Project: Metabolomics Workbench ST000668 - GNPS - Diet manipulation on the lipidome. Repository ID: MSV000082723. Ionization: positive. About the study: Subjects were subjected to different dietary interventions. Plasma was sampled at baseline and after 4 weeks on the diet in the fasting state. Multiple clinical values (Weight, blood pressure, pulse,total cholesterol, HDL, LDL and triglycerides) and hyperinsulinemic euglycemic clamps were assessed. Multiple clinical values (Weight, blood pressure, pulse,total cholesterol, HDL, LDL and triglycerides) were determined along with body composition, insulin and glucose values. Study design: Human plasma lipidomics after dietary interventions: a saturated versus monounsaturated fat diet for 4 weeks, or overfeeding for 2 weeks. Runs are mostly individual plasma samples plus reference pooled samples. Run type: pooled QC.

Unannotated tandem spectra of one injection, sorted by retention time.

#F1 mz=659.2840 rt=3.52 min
strong (>30%): 149.0222 284.2931 391.2830 436.3411 659.2939
medium (5-30%): 167.0320 191.0693 209.0795 279.0923 279.1570 284.2384 386.3258
weak (<5%): 219.0591 237.0676 434.9503 436.2361

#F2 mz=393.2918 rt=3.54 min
strong (>30%): 149.0225
medium (5-30%): 150.0257 167.0323 391.2829
weak (<5%): 151.0275 191.0694 209.0793 279.1571 393.2903

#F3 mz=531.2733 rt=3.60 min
strong (>30%): 119.0846 478.3861 531.2710
medium (5-30%): 117.0682 133.0633 263.1181 317.2826 334.3051 341.3092 359.1806
weak (<5%): 155.0770 280.1146 299.1838 342.0966 345.3341 478.3286

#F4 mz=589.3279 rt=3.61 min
strong (>30%): 59.0614 478.3889 531.2714 589.3213
medium (5-30%): 119.0840 133.0628 135.0796 261.1104 263.1238 334.3053 341.2997 342.0930 359.2033 478.2334 531.3751
weak (<5%): 200.0588 235.1435 307.1159 359.2889 411.1700 476.8749 478.3427 478.4221 531.1542 531.3091 531.4154

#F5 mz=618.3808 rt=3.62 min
strong (>30%): 478.3867 531.2692 589.3267 618.3730
medium (5-30%): 88.1121 133.0653 334.3097 341.3080 342.0974 397.1982 416.0256 531.0935 531.4340 589.3965 589.4407
weak (<5%): 59.0619 157.0968 228.2650 261.1062 307.1159 342.2947 411.1736 478.2999 531.3087 531.3658 559.1721 589.2043 589.4762

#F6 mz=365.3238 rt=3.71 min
strong (>30%): 298.3093 341.3051 365.3219
medium (5-30%): 163.0706 343.3726
weak (<5%): 341.0867 343.3569

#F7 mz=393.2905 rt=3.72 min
strong (>30%): 381.2960
medium (5-30%): 341.3032 359.3133
weak (<5%): 149.0221 150.0261 151.0272 267.2662 365.3182 376.3408

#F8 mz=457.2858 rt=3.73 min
strong (>30%): 149.0226 381.2961 391.2835 436.3401
medium (5-30%): 167.0338 279.1575 341.2367 341.3007 359.3149 365.3222 423.3427 457.2854
weak (<5%): 267.2677 327.3253 359.2505 397.2621 401.2342 415.2978

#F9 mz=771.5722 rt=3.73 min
strong (>30%): 381.2953
medium (5-30%): 391.2795 413.2641 436.3405
weak (<5%): 341.3040 359.3116 457.2813 739.5951 771.5778

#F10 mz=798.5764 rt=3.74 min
strong (>30%): 790.5560
medium (5-30%): 184.0722 391.2827 772.5432 780.5496
weak (<5%): 149.0221 690.4652

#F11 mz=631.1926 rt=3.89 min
strong (>30%): 356.0688 357.0663 358.0666 372.1002 373.0982 374.0981 381.2959 631.1909
medium (5-30%): 223.0623 224.0628 225.0597 226.0594 286.0084 287.0057 299.0650 300.0630 301.0575 355.0681 361.0248 362.0259 371.0998 381.3816 432.0856 446.1171 447.1180 448.1174 596.1531 614.1613

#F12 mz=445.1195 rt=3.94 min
strong (>30%): 319.2982 336.3252 358.3050
medium (5-30%): 310.3102 341.0934
weak (<5%): 224.1996 254.2516 292.9889 293.1785 301.2835 358.0947 358.2034 358.3633 359.0245 427.3575 429.0881 445.1158

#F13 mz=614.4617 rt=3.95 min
strong (>30%): 177.0901 319.2967 336.3257 358.3068 614.4612
medium (5-30%): 133.0631 301.2894 310.3117 341.0917 358.0586 359.0236 415.2332 445.1078
weak (<5%): 119.0830 165.0894 212.1969 252.2296 263.2382 292.9958 298.3058 343.0018 358.3713 373.0893 427.3537 429.1021 445.1889 445.3651 597.4169

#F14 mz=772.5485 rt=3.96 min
strong (>30%): 184.0717 669.2165 754.5320 772.5429
medium (5-30%): 177.0891 310.3070 336.3235 358.3039 614.4591
weak (<5%): 319.3011 341.0916 359.0303 413.2623 414.2669 415.2273 445.3659 614.4045 669.4167 669.4745

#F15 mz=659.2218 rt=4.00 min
strong (>30%): 659.2241
medium (5-30%): 223.0620 355.0682 356.0721 371.1013 611.3057 611.4052 611.4276
weak (<5%): 155.0783 171.0782 268.2685 299.0578 303.0223 345.0650 354.3459 371.2361 371.2756 371.3177 373.0860 373.0999 374.0887 445.1204 517.2595 576.4799 599.4143 611.3424 611.3669 611.5762

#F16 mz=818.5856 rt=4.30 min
strong (>30%): 750.4438 773.5211 818.5877
medium (5-30%): 184.0723 755.5389 800.5782
weak (<5%): 219.1725 326.3419 350.3399 532.2766 635.4610 759.4589

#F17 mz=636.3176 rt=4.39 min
strong (>30%): 561.4867 619.2939
medium (5-30%): 543.4771 578.5118 589.2825 636.3215
weak (<5%): 279.2301 449.3571 525.4641 563.2339

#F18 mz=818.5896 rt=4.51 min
strong (>30%): 796.5450 818.5891
medium (5-30%): 184.0722 613.4771 737.4672 778.5359 800.5776
weak (<5%): 718.4970 756.5498

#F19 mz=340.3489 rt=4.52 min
strong (>30%): 340.3504
medium (5-30%): 57.0748 58.0723 69.0706 121.0953 122.1038 135.1156 137.1246 321.3171
weak (<5%): 55.0555 67.0570 70.0732 81.0688 83.0903 84.0932 116.0991 124.1250 125.0923 126.0951 128.1319 135.1264 136.1184 136.1282 178.1672 305.3080 321.2076 321.2404 323.3201

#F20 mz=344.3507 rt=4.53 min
strong (>30%): 340.3468 344.3493
medium (5-30%): 305.3102 321.3128 323.3217 327.0787
weak (<5%): 135.1129 136.1175 137.1268 149.1369 150.1360 151.1390 158.1440 163.1463 166.1644 170.1596 242.2293 323.3358 340.3721

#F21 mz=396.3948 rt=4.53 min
strong (>30%): 360.3228
medium (5-30%): 59.0622 340.3490 344.3500
weak (<5%): 321.3156

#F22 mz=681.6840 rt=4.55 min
strong (>30%): 338.3409 344.3492
medium (5-30%): 303.3037 321.3136 675.6725 681.6810

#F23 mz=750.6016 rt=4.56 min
strong (>30%): 360.3227 413.2650
medium (5-30%): 697.6555 750.5952

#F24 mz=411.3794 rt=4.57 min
strong (>30%): 74.0970 109.0997 127.1125
medium (5-30%): 57.0738 67.0549 149.0216 150.0249 167.1386 411.3739

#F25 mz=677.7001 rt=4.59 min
strong (>30%): 338.3417 339.3452 340.3488 673.5267
medium (5-30%): 184.0730 321.3150 322.3178
weak (<5%): 303.3047 304.3071 305.3115 323.3211 621.3083

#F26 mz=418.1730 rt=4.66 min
strong (>30%): 338.3417
medium (5-30%): 147.0198 147.1158 148.1189 215.1424 223.0517 229.0021 271.2046 279.1146 303.3039 305.0335 321.3144 335.1772 336.1811 361.0944 362.0993
weak (<5%): 159.0199 159.0802 161.1328 165.0322 193.0403 224.0545 241.0606 243.1771 272.2060 280.1245 297.1249 415.8325

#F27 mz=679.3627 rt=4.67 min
strong (>30%): 643.2920 679.3632
medium (5-30%): 59.0630 621.3094

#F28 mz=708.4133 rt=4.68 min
strong (>30%): 679.3634 708.4149
medium (5-30%): 88.1136 643.2906
weak (<5%): 621.3112

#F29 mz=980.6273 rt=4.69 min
strong (>30%): 643.2906 980.6248
medium (5-30%): 806.5665 824.5762
weak (<5%): 184.0727 722.4279

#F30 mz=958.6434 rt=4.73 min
strong (>30%): 621.3078 958.6415
medium (5-30%): 509.1845 565.2468
weak (<5%): 335.1764

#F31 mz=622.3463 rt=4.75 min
strong (>30%): 509.1847 510.1885 566.2510
medium (5-30%): 223.0517 224.0547 271.2048 272.2087 279.1143 280.1175 335.1772 336.1806 453.1222 454.1254 565.2470
weak (<5%): 215.1422 216.1453 241.0616 397.0595 398.0630 433.1526 434.1554 620.3226

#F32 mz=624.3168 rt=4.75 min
strong (>30%): 510.1875 622.3127 624.3179
medium (5-30%): 223.0515 224.0544 279.1134 280.1172 453.1227 454.1252 509.1850 511.1908 512.1923 566.2491 568.2556
weak (<5%): 216.1452 241.0617 271.2043 272.2090 335.1771 336.1804 397.0565 398.0620 433.1516 434.1546 455.1256 565.2476 567.2512 570.2469

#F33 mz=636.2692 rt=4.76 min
strong (>30%): 622.3134 624.3190
medium (5-30%): 454.1259 509.1857 510.1855 511.1900 512.1926 566.2550 567.2557 568.2593
weak (<5%): 223.0506 224.0542 225.0565 272.2094 279.1172 280.1178 281.1166 336.1804 337.1817 398.0663 453.1240 455.1252 456.1324 565.2421 570.2473 571.2426 623.3233

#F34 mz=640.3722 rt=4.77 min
strong (>30%): 623.3146
medium (5-30%): 455.1287 509.1833 510.1883 511.1912 566.2510 567.2541 622.3130
weak (<5%): 223.0516 271.2054 279.1145 280.1176 335.1771 336.1809 337.1834 453.1216 454.1262 621.3108

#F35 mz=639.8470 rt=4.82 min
strong (>30%): 622.3116 623.3167
medium (5-30%): 454.1250 509.1839 510.1877 511.1900 566.2501 567.2525
weak (<5%): 223.0513 224.0543 272.2083 279.1137 280.1171 335.1761 336.1797 453.1215 565.2460

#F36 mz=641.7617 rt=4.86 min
strong (>30%): 621.3072 624.3176
medium (5-30%): 223.0509 279.1141 453.1210 509.1838 511.1899 512.1913 565.2460 568.2546
weak (<5%): 271.2047 335.1756 397.0599 433.1524 455.1275 456.1299 510.1849 567.2529 569.2402 623.3139 625.3177

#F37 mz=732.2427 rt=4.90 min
strong (>30%): 661.5248 732.2416
medium (5-30%): 184.0725 661.2669

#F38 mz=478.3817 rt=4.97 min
strong (>30%): 149.0226
medium (5-30%): 88.1123 167.0333 279.1565 391.2846
weak (<5%): 191.0689 209.0792 478.3850

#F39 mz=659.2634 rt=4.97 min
strong (>30%): 149.0225 659.2632
medium (5-30%): 167.0341 191.0709 209.0800 279.1574 391.2817 478.3867
weak (<5%): 373.2395 478.3479

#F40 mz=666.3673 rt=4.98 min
strong (>30%): 621.3091 666.3669
medium (5-30%): 509.1829 659.2639
weak (<5%): 565.2452

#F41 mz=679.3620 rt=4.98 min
strong (>30%): 679.3624
medium (5-30%): 59.0628 621.3090 666.3666
weak (<5%): 433.1534 453.1214 509.1845 565.2451 659.2625 677.1893

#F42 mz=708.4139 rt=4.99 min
strong (>30%): 708.4133
medium (5-30%): 88.1132 679.3614
weak (<5%): 184.0735 299.0614 355.0687 359.0281 371.1000 429.0878 445.1191 621.3080 644.2915 666.3663 702.2126 702.5034 706.1484

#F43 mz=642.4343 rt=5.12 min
strong (>30%): 413.2662 445.3702 458.4192 485.3598
medium (5-30%): 174.1490 301.1406 325.3084 475.2937 492.3840 625.4144 642.4340
weak (<5%): 129.0542 175.1110 289.2912 307.1009 307.2980 363.1657 405.3460 413.2965 419.2387 427.3589 440.4026 445.2630 445.3330 447.3561 471.3030 485.4389 492.4842

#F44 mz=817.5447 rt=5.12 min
strong (>30%): 184.0731 413.2647 458.4189 485.3595 766.5719 784.5822 817.5527
medium (5-30%): 219.1724 325.3099 445.3622 470.2329 576.2754 625.4038 632.3326 642.4308 688.3957 744.4591
weak (<5%): 163.1114 179.1053 369.3575 419.2387 419.3268 492.4055 625.5073 642.5224 784.2364 800.5302

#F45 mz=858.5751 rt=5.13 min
strong (>30%): 184.0721 806.5679 822.5002 824.5761 858.5735
medium (5-30%): 485.3564 641.5081 688.3920 765.5070 766.5692 784.5822 804.5498 817.5475 822.5602 824.5078
weak (<5%): 59.0618 413.2657 458.4159 632.3300 744.4612 763.4891 804.5972 817.5858

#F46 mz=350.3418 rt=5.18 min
strong (>30%): 149.0216 195.0184 195.0522 237.0639 279.0925 350.3434
medium (5-30%): 133.0146 171.0338 177.0429 219.0571 219.0739
weak (<5%): 127.0864 237.1008

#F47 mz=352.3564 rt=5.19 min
strong (>30%): 149.0190 352.3610
medium (5-30%): 195.0495 219.0531 279.0768 279.0950 350.3365 350.3623
weak (<5%): 55.0745 237.0639

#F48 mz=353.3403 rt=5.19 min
strong (>30%): 69.0709 279.0897 350.3342 350.3543
medium (5-30%): 149.0218 177.0424 195.0180 219.0896 237.1008 279.1082 353.3419

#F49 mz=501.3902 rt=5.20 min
strong (>30%): 149.0245 350.3362 352.3620 353.3578 501.3907
medium (5-30%): 150.0273 151.0247 165.0387 169.0389 184.0718 193.0732 210.0965 215.1477 216.9754 219.0569 229.0038 237.0639 269.2076 279.0987 279.1169 335.1727 361.0985 393.2942 393.3152 393.3372 417.1499 417.1737 417.2022

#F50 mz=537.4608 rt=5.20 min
strong (>30%): 59.0629 151.0286 350.3392 352.3546 417.3320 501.3870
medium (5-30%): 59.0711 149.0241 150.0265 211.0830 219.0579 219.0938 279.0963 279.1157 335.1849 353.1417 353.3448 353.3632 393.3363 417.1554 461.3913 501.4270 537.4640
weak (<5%): 147.1151 168.0403 184.0728

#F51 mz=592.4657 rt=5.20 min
strong (>30%): 350.3394 352.3567 501.3891 537.4493 592.4685
medium (5-30%): 149.0230 150.0255 159.0776 169.0370 193.0746 210.0843 236.2334 279.0921 353.1373 353.3616 393.2964 393.3322 417.1572 417.1786 417.3738 483.3837 537.4827 575.5035
weak (<5%): 167.0319 192.0787 216.9827 279.1122 281.1744
